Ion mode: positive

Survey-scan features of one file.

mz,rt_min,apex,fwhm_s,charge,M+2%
185.115,6.07,7.1e3,40,-,-
236.999,6.07,4.0e3,20,-,-
289.153,6.07,3.1e3,2,-,-
606.553,6.07,2.6e3,69,-,-
788.613,6.07,2.6e3,18,-,-
704.578,6.07,2.3e3,4,-,-
168.023,6.08,3.4e3,32,-,-
330.336,6.09,1.3e4,3,1,-
371.364,6.09,6.8e3,3,1,-
239.966,6.10,8.4e3,29,-,-
257.975,6.10,2.6e3,3,-,-
386.326,6.10,9.0e3,3,1,-
255.010,6.10,2.4e3,38,-,-
266.247,6.11,3.2e3,3,-,-
235.169,6.12,1.5e4,3,1,-
332.329,6.12,4.3e3,3,1,-
424.553,6.12,2.6e3,2,-,-
256.954,6.13,3.4e3,51,-,-
508.341,6.13,3.3e3,3,1,-
528.308,6.13,1.3e4,3,1,-
365.139,6.13,5.1e3,3,1,-
337.102,6.13,4.3e3,11,-,-
298.346,6.14,7.0e3,3,-,-
454.292,6.14,1.3e4,3,1,-
313.273,6.14,9.9e3,3,1,-
125.086,6.14,4.1e3,7,-,-
570.356,6.15,6.0e3,3,1,-
301.075,6.15,3.6e3,61,-,-
246.623,6.15,3.5e3,3,-,-
286.310,6.15,6.4e3,3,1,-
704.575,6.15,2.5e3,5,-,-
304.652,6.15,2.4e3,3,-,-
231.907,6.16,4.8e3,9,-,-
279.229,6.16,4.5e3,4,-,-
400.270,6.16,2.4e3,10,-,-
462.297,6.16,6.5e3,3,-,-
268.301,6.16,2.6e3,3,-,-
580.290,6.17,9.4e3,3,-,-
276.654,6.17,4.0e3,2,-,-
496.567,6.17,3.3e3,2,-,-
597.284,6.17,3.1e3,3,1,-
515.269,6.17,2.5e3,3,-,-
309.623,6.17,5.7e3,3,2,-
457.275,6.17,2.5e3,3,-,-
748.536,6.17,2.5e3,3,1,-
257.979,6.17,2.5e3,3,-,-
229.142,6.18,4.1e3,3,-,-
278.027,6.19,2.4e3,11,-,-
660.487,6.20,5.0e3,3,1,-
371.268,6.20,4.6e3,4,-,-
257.975,6.20,2.4e3,2,-,-
474.353,6.21,2.9e3,3,1,-
616.462,6.21,6.5e3,3,1,-
475.215,6.21,4.7e3,5,1,-
621.424,6.21,2.6e3,2,-,-
259.631,6.22,6.5e3,6,2,-
231.910,6.22,4.5e3,2,-,-
518.255,6.22,3.4e3,3,-,-
577.518,6.22,2.3e3,10,-,-
502.290,6.22,4.2e3,5,-,-
412.341,6.22,3.2e3,4,-,-
332.331,6.23,1.1e4,3,1,-
572.436,6.23,8.0e3,3,1,-
788.617,6.23,3.0e3,10,-,-
704.578,6.23,2.8e3,4,-,-
577.403,6.23,2.6e3,3,1,-
413.265,6.23,2.5e3,2,-,-
573.448,6.23,2.3e3,4,-,-
414.758,6.23,2.6e3,32,-,-
272.933,6.24,6.9e3,8,-,-
504.308,6.24,6.8e3,3,1,-
758.567,6.24,5.0e3,79,-,-
398.326,6.24,2.6e3,4,-,-
528.411,6.24,8.4e3,3,1,-
303.232,6.24,4.6e3,4,1,-
273.955,6.24,2.5e3,4,-,-
796.540,6.25,1.2e4,3,1,11
801.497,6.25,3.0e3,3,1,-
533.373,6.25,2.7e3,5,1,-
484.385,6.25,8.7e3,3,1,-
546.353,6.26,1.5e4,3,1,-
757.469,6.26,1.5e4,3,-,-
370.355,6.26,8.0e3,46,-,-
292.655,6.26,4.6e3,3,2,-
445.312,6.26,4.4e3,3,1,-
316.230,6.27,8.6e3,4,1,-
440.358,6.27,5.9e3,5,1,-
165.103,6.27,5.4e3,2,-,-
331.181,6.27,4.1e3,3,-,-
329.209,6.27,9.8e3,3,-,-
316.234,6.27,7.8e3,3,1,-
297.260,6.27,4.2e3,2,-,-
379.304,6.27,3.8e3,3,-,-
396.331,6.27,3.5e3,5,-,-
714.442,6.28,1.1e4,3,1,-
151.096,6.28,1.1e4,3,1,-
375.204,6.28,7.7e3,3,1,-
401.287,6.28,7.5e3,5,1,-
337.310,6.28,3.4e3,3,-,-
390.334,6.28,2.6e3,3,-,-
